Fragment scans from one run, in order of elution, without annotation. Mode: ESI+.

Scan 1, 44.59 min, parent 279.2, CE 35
dominant [>30%]:
204.9
intermediate [5-30%]:
261.3, 243.4, 242.8, 238.1, 237.1, 220.1, 201.2
minor [<5%]:
235.3, 233.3, 215.9, 203.5, 176.8, 173.2, 167.2, 156.0, 155.2, 149.0

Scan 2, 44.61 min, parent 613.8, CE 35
dominant [>30%]:
601.2, 594.7, 493.7, 402.0
intermediate [5-30%]:
595.6, 593.1, 531.0, 495.2, 394.1, 373.4

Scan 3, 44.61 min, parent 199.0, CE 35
dominant [>30%]:
181.2, 157.9, 142.1, 128.1, 120.9, 110.9, 97.0, 94.9, 82.9
intermediate [5-30%]:
180.2, 178.4, 171.1, 153.1, 113.9, 107.9, 107.1, 96.1, 88.0, 85.9, 84.0, 81.0, 72.0

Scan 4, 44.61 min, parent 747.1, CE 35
dominant [>30%]:
711.0, 708.4, 703.6, 687.0, 659.1, 602.6, 549.2, 497.4

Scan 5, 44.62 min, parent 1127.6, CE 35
dominant [>30%]:
1051.3

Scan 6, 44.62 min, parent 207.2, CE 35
dominant [>30%]:
189.0, 151.1, 144.9, 133.1
intermediate [5-30%]:
186.1, 165.1, 163.1, 161.0, 88.8

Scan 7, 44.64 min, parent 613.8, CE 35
dominant [>30%]:
595.1, 571.1, 567.1, 220.8
intermediate [5-30%]:
613.5, 610.1, 597.5, 577.9, 574.6, 553.3, 455.2, 346.4, 343.9, 255.0, 223.1

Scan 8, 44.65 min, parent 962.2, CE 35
dominant [>30%]:
943.9, 832.5, 780.2, 652.3

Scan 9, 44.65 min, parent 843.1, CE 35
dominant [>30%]:
825.3, 737.5, 736.7
intermediate [5-30%]:
842.9, 801.7, 788.1, 628.7

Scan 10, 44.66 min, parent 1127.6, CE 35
dominant [>30%]:
1127.4, 1106.5
intermediate [5-30%]:
1108.7, 920.2

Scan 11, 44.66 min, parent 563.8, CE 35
dominant [>30%]:
547.4, 546.0, 544.9, 543.2, 500.4, 371.2, 326.2, 321.2
intermediate [5-30%]:
535.3, 522.7, 518.0, 514.7, 505.6, 440.3, 373.3, 368.4, 367.0, 313.3, 311.4, 269.0, 255.0, 175.1

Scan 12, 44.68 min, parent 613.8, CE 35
dominant [>30%]:
604.4, 596.4, 595.5, 586.2, 583.4, 559.1, 555.5, 439.1, 349.2
intermediate [5-30%]:
534.5, 455.2, 356.3, 336.7, 306.9

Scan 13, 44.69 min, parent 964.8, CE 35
dominant [>30%]:
762.4, 677.8

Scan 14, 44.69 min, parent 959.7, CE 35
dominant [>30%]:
938.1
intermediate [5-30%]:
940.8, 922.6, 906.9, 894.9, 889.4, 348.3, 332.1, 251.2

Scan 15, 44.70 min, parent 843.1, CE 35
dominant [>30%]:
824.5, 822.6, 797.0, 613.0

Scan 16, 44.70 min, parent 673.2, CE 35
dominant [>30%]:
655.5, 649.5, 627.0
intermediate [5-30%]:
664.0, 654.8, 654.2, 637.1, 619.3, 613.7, 610.3, 545.1, 524.2

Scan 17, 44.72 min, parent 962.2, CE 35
dominant [>30%]:
954.1, 951.7, 939.9, 935.7, 868.6, 525.4
intermediate [5-30%]:
675.8

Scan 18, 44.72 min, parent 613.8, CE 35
dominant [>30%]:
596.7, 595.7, 593.5, 583.2, 568.6, 415.4, 335.9
intermediate [5-30%]:
578.3, 569.3, 523.6, 512.9, 506.4, 455.5, 397.1, 356.0

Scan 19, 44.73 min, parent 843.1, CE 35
dominant [>30%]:
788.9, 779.3, 606.0, 434.4
intermediate [5-30%]:
833.7, 598.0

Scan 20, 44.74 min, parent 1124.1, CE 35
dominant [>30%]:
1106.1, 1104.3, 1093.7, 991.3
intermediate [5-30%]:
891.2

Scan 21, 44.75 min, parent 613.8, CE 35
dominant [>30%]:
613.4, 596.2, 570.6, 568.8
intermediate [5-30%]:
595.3, 565.2, 517.2, 500.2, 455.3, 415.6, 346.5, 335.8, 252.6, 219.6

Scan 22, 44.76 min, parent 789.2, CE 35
dominant [>30%]:
770.4, 768.8, 766.6, 306.6
intermediate [5-30%]:
780.6, 778.8

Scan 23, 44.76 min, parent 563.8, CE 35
dominant [>30%]:
557.9, 555.1, 545.7, 545.0, 499.3, 315.1, 313.0
intermediate [5-30%]:
547.3, 536.9, 535.7, 523.1, 519.1, 518.1, 517.1, 513.1, 509.0, 452.3, 415.0, 329.4, 314.5, 255.0, 166.0

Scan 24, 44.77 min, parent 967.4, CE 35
dominant [>30%]:
938.0, 859.4, 434.6
intermediate [5-30%]:
260.1

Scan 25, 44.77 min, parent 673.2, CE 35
dominant [>30%]:
656.0, 655.0, 644.6, 628.6, 613.6, 593.3, 351.0, 323.2, 257.1
intermediate [5-30%]:
642.8, 546.6, 413.2, 382.9, 245.1

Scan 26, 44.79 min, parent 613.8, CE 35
dominant [>30%]:
603.9, 596.6, 577.2, 570.9, 568.1, 528.8, 415.2, 252.4
intermediate [5-30%]:
585.7, 553.1, 535.3, 521.1, 204.9

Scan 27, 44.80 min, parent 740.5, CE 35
dominant [>30%]:
723.2
intermediate [5-30%]:
740.6, 723.8, 722.4, 705.1, 675.6, 485.1
minor [<5%]:
624.0, 395.2, 264.8

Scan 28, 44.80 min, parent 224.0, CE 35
dominant [>30%]:
182.9
intermediate [5-30%]:
207.1, 206.1, 200.9
minor [<5%]:
208.2, 180.0, 178.0, 175.1, 165.2

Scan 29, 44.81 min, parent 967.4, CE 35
dominant [>30%]:
930.8, 904.7, 894.5, 850.4, 555.0
intermediate [5-30%]:
465.2

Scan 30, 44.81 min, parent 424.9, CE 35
dominant [>30%]:
407.2, 379.2, 309.0
intermediate [5-30%]:
406.5, 405.8, 367.9, 365.5, 331.3, 295.2, 291.3, 287.4, 285.3, 269.3, 267.1, 253.2, 243.4, 229.1, 199.3, 175.1, 170.8
minor [<5%]:
375.1, 276.9

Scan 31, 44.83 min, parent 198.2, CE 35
dominant [>30%]:
180.0, 163.2, 156.9, 125.1, 120.9, 114.1, 111.0, 96.9, 92.9, 82.9, 68.9
intermediate [5-30%]:
181.4, 177.3, 127.9, 107.1, 100.1, 98.1, 95.0, 81.0, 79.0, 72.0, 66.9

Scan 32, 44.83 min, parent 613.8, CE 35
dominant [>30%]:
604.5, 596.1, 595.1, 577.2, 568.5, 455.5
intermediate [5-30%]:
338.4, 323.2, 317.7

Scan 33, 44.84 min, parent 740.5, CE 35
dominant [>30%]:
723.3
intermediate [5-30%]:
694.1, 380.3, 352.7
minor [<5%]:
721.8, 705.3, 585.9, 503.4

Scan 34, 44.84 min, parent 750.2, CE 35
dominant [>30%]:
731.7, 698.0, 364.9
intermediate [5-30%]:
724.0

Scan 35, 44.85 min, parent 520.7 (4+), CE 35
dominant [>30%]:
1982.8, 1980.6, 1954.2, 1931.5, 1916.4
intermediate [5-30%]:
1998.5, 1997.6, 1995.3, 1992.9, 1989.4, 1977.6, 1960.4, 1957.9, 1956.6, 1951.1, 1948.9, 1928.1, 1923.0, 1881.3, 1872.6, 1865.0, 1802.7

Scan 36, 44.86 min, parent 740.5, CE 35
dominant [>30%]:
723.4, 703.0, 397.2, 309.2
intermediate [5-30%]:
713.1, 679.0, 635.2, 320.9, 220.9

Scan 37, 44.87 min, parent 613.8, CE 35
dominant [>30%]:
469.2, 389.9
intermediate [5-30%]:
524.0

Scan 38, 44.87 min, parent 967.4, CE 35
dominant [>30%]:
957.8, 952.6, 949.0, 943.4, 925.0, 912.6

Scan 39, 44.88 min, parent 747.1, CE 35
dominant [>30%]:
747.2, 710.9, 703.9
intermediate [5-30%]:
269.6

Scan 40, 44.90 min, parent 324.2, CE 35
dominant [>30%]:
268.2
minor [<5%]:
212.1

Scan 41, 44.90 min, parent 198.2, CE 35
dominant [>30%]:
180.4, 177.7, 170.1, 139.3, 121.0, 107.0, 100.0, 97.0, 95.1, 93.0, 82.9, 80.9, 72.0
intermediate [5-30%]:
156.9, 156.1, 155.0, 142.0, 124.2, 113.5, 111.3, 110.0, 95.8

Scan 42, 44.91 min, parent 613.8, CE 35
dominant [>30%]:
613.6, 594.8, 582.9, 573.6, 572.9, 569.2, 482.0, 455.2

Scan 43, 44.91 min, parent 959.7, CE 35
dominant [>30%]:
941.2, 933.3, 913.1, 866.2
intermediate [5-30%]:
828.1

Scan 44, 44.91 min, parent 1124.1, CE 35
dominant [>30%]:
1075.8, 992.0, 872.6, 780.4, 453.2

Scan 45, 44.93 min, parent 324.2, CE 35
dominant [>30%]:
268.1
minor [<5%]:
212.1

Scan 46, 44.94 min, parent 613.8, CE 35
dominant [>30%]:
604.6, 596.3, 594.9, 549.9, 515.2, 299.4
intermediate [5-30%]:
462.6

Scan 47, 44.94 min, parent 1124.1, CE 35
dominant [>30%]:
1062.7, 976.6, 962.0, 891.1

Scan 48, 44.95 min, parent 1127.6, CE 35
dominant [>30%]:
601.4, 577.0, 351.0, 334.3
intermediate [5-30%]:
406.9

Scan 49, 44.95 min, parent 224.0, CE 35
dominant [>30%]:
207.2, 183.0
intermediate [5-30%]:
206.4, 178.1
minor [<5%]:
224.0, 210.1, 200.8, 193.0, 181.6, 167.9, 166.0, 154.2, 153.3, 149.8

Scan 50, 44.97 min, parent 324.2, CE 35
dominant [>30%]:
268.1
minor [<5%]:
212.2

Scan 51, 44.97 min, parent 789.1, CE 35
dominant [>30%]:
760.8, 684.9, 513.9

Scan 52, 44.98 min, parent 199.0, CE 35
dominant [>30%]:
181.1, 158.0
intermediate [5-30%]:
183.0, 180.4, 170.2, 139.0, 128.1, 124.9, 121.2, 114.8, 111.0, 106.9, 100.0, 97.0, 95.0, 88.1, 83.0, 80.9, 73.9
minor [<5%]:
110.1, 93.1, 83.8

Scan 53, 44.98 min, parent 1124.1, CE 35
dominant [>30%]:
1077.6, 374.1

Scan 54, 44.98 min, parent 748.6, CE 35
dominant [>30%]:
748.6, 712.2
intermediate [5-30%]:
440.7, 430.2, 278.5

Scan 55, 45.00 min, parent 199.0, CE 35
dominant [>30%]:
181.0, 163.1, 158.0, 111.1, 110.3, 96.9, 94.9, 82.8, 68.8
intermediate [5-30%]:
189.6, 171.2, 156.5, 139.1, 135.1, 128.2, 122.1, 120.9, 107.1, 99.8, 98.0, 84.1, 80.9

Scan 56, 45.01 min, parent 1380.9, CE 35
dominant [>30%]:
1115.0, 708.3

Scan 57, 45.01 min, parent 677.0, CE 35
dominant [>30%]:
664.6, 657.9, 641.1, 604.0, 444.1
intermediate [5-30%]:
662.8, 657.0, 575.8, 445.3, 285.5

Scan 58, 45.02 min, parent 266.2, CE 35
dominant [>30%]:
249.1, 230.7, 184.0, 166.8
intermediate [5-30%]:
71.3

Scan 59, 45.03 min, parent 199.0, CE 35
dominant [>30%]:
181.1, 158.0, 138.8, 68.9
intermediate [5-30%]:
163.2, 141.0, 135.2, 131.0, 128.2, 122.0, 121.1, 116.8, 110.9, 106.9, 101.1, 97.9, 97.0, 94.8, 91.1, 82.8, 80.9, 79.1

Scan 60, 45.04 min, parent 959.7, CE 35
dominant [>30%]:
934.7, 923.1, 887.5, 600.6
intermediate [5-30%]:
959.4, 928.7, 728.7, 386.3

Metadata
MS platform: LTQ-FT (Thermo Fisher Scientific)
This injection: blank injection
Title: Untargeted metabolome analysis of foods using LC-MS (1)
